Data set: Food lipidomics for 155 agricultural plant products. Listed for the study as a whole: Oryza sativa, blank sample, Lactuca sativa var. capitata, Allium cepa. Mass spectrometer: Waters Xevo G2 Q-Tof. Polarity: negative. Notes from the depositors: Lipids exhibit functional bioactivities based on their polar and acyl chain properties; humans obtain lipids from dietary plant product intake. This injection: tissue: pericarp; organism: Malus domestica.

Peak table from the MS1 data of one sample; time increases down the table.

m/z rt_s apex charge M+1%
709.490 234 6.8e2 - -
297.282 235 2.1e3 1 23
985.615 235 4.5e3 1 62
439.416 235 9.0e2 - -
1002.608 235 8.7e2 1 47
975.580 236 8.2e2 - -
575.465 236 6.9e2 1 46
784.523 236 6.5e2 - -
311.298 237 1.6e3 - -
721.507 238 2.1e3 1 61
759.528 238 6.3e2 - -
800.548 238 3.4e3 1 45
821.546 239 4.7e3 1 50
712.491 239 3.8e3 1 35
712.498 239 3.1e3 1 43
843.555 239 7.9e2 1 63
811.510 239 7.5e2 - -
840.573 239 6.7e2 - -
826.562 240 2.1e4 1 53
1520.069 241 1.3e3 - -
766.543 241 1.3e3 - -
738.510 242 3.4e4 1 43
747.521 242 4.9e3 1 51
861.551 242 5.9e3 1 51
767.535 242 1.1e3 - -
1479.030 242 1.0e3 - -
961.614 245 2.6e3 1 53
766.528 245 9.8e2 - -
311.297 247 3.2e4 1 25
773.532 248 1.3e3 1 66
786.542 249 1.1e3 - -
819.563 249 8.0e2 - -
792.538 250 8.5e2 - -
1472.073 251 1.3e3 - -
714.510 252 2.8e4 1 46
339.330 252 2.7e3 - -
823.563 252 2.1e3 1 39
1431.031 252 1.2e3 - -
802.563 253 1.8e4 1 49
987.630 254 2.6e3 1 83
467.451 254 1.5e3 - -
311.297 255 2.1e4 1 23
751.535 255 7.4e3 1 38
828.577 257 3.6e3 1 49
741.513 257 3.3e3 - -
742.530 257 2.0e3 - -
705.536 257 1.8e3 1 41
865.517 257 1.2e3 1 50
768.528 258 3.6e3 1 43
325.312 259 7.7e3 1 30
820.552 259 6.8e2 - -
180.841 260 1.0e3 - -
573.456 260 7.3e2 - -
744.514 260 6.9e2 - -
845.567 260 6.6e2 - -
133.015 260 1.7e3 - -
812.540 260 1.5e3 1 44
176.844 260 1.4e3 - -
749.530 260 1.0e3 - -
489.437 260 6.3e2 - -
573.446 261 6.4e2 - -
178.843 261 2.0e3 - -
741.526 261 1.5e3 - -
819.551 262 1.1e3 - -
792.529 262 7.8e2 - -
829.579 262 2.0e3 - -
827.570 262 7.0e2 - -
740.525 262 2.6e3 - -
766.545 262 7.2e2 - -
339.327 263 3.7e3 1 21
817.569 263 6.5e2 - -
557.459 264 2.4e3 1 40
812.551 264 9.0e2 - -
826.560 264 1.4e3 - -
425.397 265 6.6e2 - -
115.005 265 6.5e2 - -
826.573 265 8.0e2 - -
728.527 265 4.5e3 1 45
830.584 266 6.5e2 - -
817.580 266 1.1e3 - -
100.935 266 1.2e3 - -
743.518 266 7.7e2 - -
770.553 266 6.3e2 1 73
990.639 266 1.6e3 1 51
707.550 266 1.2e3 - -
816.574 267 2.3e3 - -
729.542 267 1.3e3 - -
745.533 267 6.2e2 - -
989.642 267 3.5e3 1 45
717.511 267 1.1e3 - -
727.538 268 3.0e3 - -
681.533 268 7.5e2 - -
979.623 268 6.2e2 - -
951.516 268 2.4e3 1 75
465.433 268 1.1e3 1 43
325.313 269 4.5e3 1 27
805.580 269 1.2e3 - -
953.522 269 8.7e2 1 55
827.571 269 7.4e2 - -
804.575 270 1.9e3 - -
